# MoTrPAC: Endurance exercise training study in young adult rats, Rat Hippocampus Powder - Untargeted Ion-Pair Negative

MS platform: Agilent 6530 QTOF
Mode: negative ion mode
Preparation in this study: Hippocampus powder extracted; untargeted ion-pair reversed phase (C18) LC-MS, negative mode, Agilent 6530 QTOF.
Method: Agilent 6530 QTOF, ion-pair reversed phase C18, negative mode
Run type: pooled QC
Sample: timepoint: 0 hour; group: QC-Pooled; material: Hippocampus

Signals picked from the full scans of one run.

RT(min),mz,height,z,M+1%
10.72,1035.173,2.3e3,1,46
10.72,498.070,1.8e3,-,-
10.72,869.127,1.4e3,-,-
10.74,497.066,2.3e3,-,-
10.74,891.110,1.5e3,1,68
10.74,732.106,1.3e3,-,-
10.74,669.097,9.5e2,-,-
10.75,660.014,1.9e3,1,45
10.75,630.086,1.6e3,-,-
10.79,482.963,1.4e3,-,-
10.79,514.038,1.3e3,-,-
10.79,312.998,1.1e3,-,-
10.79,1127.202,9.9e2,-,-
10.80,1028.146,2.7e3,1,44
10.80,621.036,2.2e3,-,-
10.80,826.014,1.1e3,-,-
10.80,551.199,1.1e3,-,-
10.80,712.059,8.8e2,-,-
10.82,1192.091,3.3e3,1,35
10.82,1006.165,3.0e3,-,-
10.82,707.077,2.4e3,-,-
10.82,240.051,1.7e3,-,-
10.82,419.989,1.5e3,-,-
10.82,1170.108,1.5e3,-,-
10.82,1050.128,1.2e3,-,-
10.82,641.132,1.2e3,-,-
10.82,729.060,1.1e3,-,-
10.82,667.122,9.7e2,-,-
10.82,712.198,9.0e2,-,-
10.84,432.128,1.4e3,-,-
10.84,914.986,9.0e2,-,-
10.85,342.044,1.8e3,-,-
10.85,812.207,1.2e3,1,52
10.85,427.022,9.5e2,-,-
10.87,893.002,2.2e3,1,35
10.87,827.059,1.4e3,1,43
10.87,606.931,1.0e3,-,-
10.89,603.957,2.2e3,1,20
10.89,719.135,9.7e2,-,-
10.90,521.008,3.5e3,-,-
